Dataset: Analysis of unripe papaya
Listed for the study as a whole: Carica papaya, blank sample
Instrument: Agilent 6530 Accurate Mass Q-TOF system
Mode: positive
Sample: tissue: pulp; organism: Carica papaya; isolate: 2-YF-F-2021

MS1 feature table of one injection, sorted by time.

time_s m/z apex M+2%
413 182.980 1.5e3 -
414 143.001 2.7e3 -
415 111.009 2.3e3 -
417 182.979 2.0e3 -
419 151.949 1.9e3 -
419 223.988 1.7e3 -
419 168.050 3.8e3 -
419 149.952 3.5e3 -
420 158.000 2.5e3 -
420 111.010 2.9e3 -
420 203.053 1.5e3 -
421 153.949 1.5e3 -
423 182.977 1.8e3 -
424 128.025 1.5e3 -
424 143.001 2.7e3 -
427 128.025 1.5e3 -
429 130.966 2.0e3 -
430 151.948 1.9e3 -
431 182.980 1.7e3 -
432 125.988 3.5e3 -
432 112.007 1.9e3 -
433 151.950 1.6e3 -
434 182.978 2.1e3 -
435 130.965 2.2e3 -
435 175.975 1.5e3 -
436 142.998 2.1e3 -
437 152.036 1.4e3 -
438 149.951 3.6e3 -
440 128.951 1.7e3 -
441 158.001 2.5e3 -
442 130.967 1.8e3 -
442 232.981 1.6e3 -
442 128.025 1.5e3 -
442 182.981 1.8e3 -
443 96.961 2.1e3 -
443 152.036 1.8e3 -
444 168.049 3.5e3 -
447 182.979 2.1e3 -
448 125.985 4.0e3 -
448 84.960 3.7e3 -
449 153.948 1.6e3 -
450 149.952 3.4e3 -
450 128.025 1.5e3 -
453 128.951 1.6e3 -
453 111.012 1.8e3 -
455 122.963 2.0e3 -
456 128.023 1.5e3 -
457 129.020 1.4e3 -
457 223.988 1.5e3 -
457 149.043 1.4e3 -
459 112.006 2.7e3 -
463 149.954 3.0e3 -
463 122.964 2.0e3 -
463 158.001 2.6e3 -
468 140.955 1.5e3 -
468 182.980 1.9e3 -
468 149.952 3.6e3 -
471 182.975 1.6e3 -
472 151.949 2.1e3 -
473 223.987 1.5e3 -
475 96.961 2.0e3 -
475 116.053 1.4e3 -
475 232.979 1.6e3 -
476 128.954 1.6e3 -
477 182.980 1.7e3 -
477 182.975 1.8e3 -
477 175.976 1.5e3 -
478 143.000 2.9e3 -
480 232.981 1.5e3 -
480 128.951 1.7e3 -
482 128.023 1.4e3 -
482 143.000 2.9e3 -
483 182.978 2.0e3 -
486 128.025 1.5e3 -
486 232.979 1.4e3 -
487 140.956 1.4e3 -
487 175.976 1.4e3 -
491 128.954 1.6e3 -
492 149.954 2.7e3 -
493 158.002 2.8e3 -
493 182.978 2.0e3 -
495 122.963 2.0e3 -
496 128.025 1.5e3 -
496 125.986 3.9e3 -
497 130.965 1.8e3 -
497 153.949 1.6e3 -
498 182.979 1.7e3 -
500 223.988 1.5e3 -
501 128.952 1.5e3 -
501 182.980 1.7e3 -
501 97.968 3.7e3 -
501 152.036 1.6e3 -
503 129.021 1.5e3 -
503 142.998 2.8e3 -
504 232.980 1.6e3 -
505 153.947 1.6e3 -
505 182.981 2.1e3 -
505 130.967 1.9e3 -
506 158.002 2.3e3 -
506 182.977 2.0e3 -
507 168.050 4.0e3 -
507 130.965 2.0e3 -
507 140.956 1.5e3 -
509 182.977 1.7e3 -
509 152.035 1.4e3 -
510 182.980 1.8e3 -
511 122.963 2.1e3 -
512 128.951 1.5e3 -
514 223.987 1.5e3 -
514 232.979 1.7e3 -
518 153.947 1.5e3 -
519 182.982 1.9e3 -
519 158.001 2.4e3 -
520 128.024 2.0e3 -
520 140.952 1.4e3 -
521 182.976 1.5e3 -
522 151.038 5.2e3 -
523 232.979 1.5e3 -
523 111.009 2.8e3 -
524 151.947 1.8e3 -
526 151.949 1.6e3 -
527 96.961 1.9e3 -
528 151.949 2.1e3 -
528 182.977 1.9e3 -
528 232.976 1.6e3 -
528 168.049 3.7e3 -
528 143.001 3.0e3 -
528 128.949 1.4e3 -
530 182.981 1.7e3 -
532 169.054 1.5e3 -
532 122.964 2.1e3 -
532 128.953 1.5e3 -
534 130.965 2.1e3 -
535 128.023 1.5e3 -
535 153.949 1.4e3 -
536 149.952 3.4e3 -
536 140.954 1.4e3 -
537 97.968 3.9e3 -
538 175.975 1.4e3 -
540 129.020 1.4e3 -
542 152.035 1.5e3 -
542 143.000 3.2e3 -
542 153.949 1.5e3 -
543 182.979 1.9e3 -
543 232.978 1.5e3 -
543 158.000 2.8e3 -
543 128.951 1.7e3 -
544 112.006 3.0e3 -
546 111.009 2.3e3 -
546 129.023 1.5e3 -
547 125.985 4.2e3 -
547 152.037 1.4e3 -
547 153.946 1.7e3 -
547 157.999 2.4e3 -
548 158.003 2.3e3 -
549 232.975 1.5e3 -
549 140.952 1.4e3 -
549 128.950 1.5e3 -
550 151.948 1.9e3 -
550 175.976 1.7e3 -
551 432.023 4.7e3 -
551 128.023 1.5e3 -
553 169.047 3.0e3 -
553 149.951 3.1e3 -
553 91.054 1.9e3 -
554 158.000 2.3e3 -
554 473.047 2.8e3 -
555 383.014 1.7e3 -
555 151.037 4.5e3 -
555 158.004 1.8e3 -
555 170.046 2.0e3 -
555 151.949 2.2e3 -
556 448.003 3.3e3 -
556 473.053 3.0e3 -
556 434.024 2.1e3 -
556 490.065 2.4e3 -
557 140.955 1.6e3 -
558 175.976 1.4e3 -
558 143.002 2.4e3 -
559 130.966 1.8e3 -
559 169.051 4.0e3 -
559 473.054 2.6e3 -
560 153.949 1.5e3 -
560 182.979 1.7e3 -
560 111.010 2.3e3 -
561 91.054 1.9e3 -
562 128.951 1.6e3 -
562 232.979 1.5e3 -
565 151.035 5.2e3 -
565 112.007 2.2e3 -
568 370.233 3.4e3 -
568 182.981 1.8e3 -
568 96.961 1.8e3 -
569 158.002 2.4e3 -
569 122.964 1.7e3 -
570 151.949 2.2e3 -
571 112.004 2.1e3 -
571 130.963 2.4e3 -
572 130.967 2.0e3 -
572 111.010 2.3e3 -
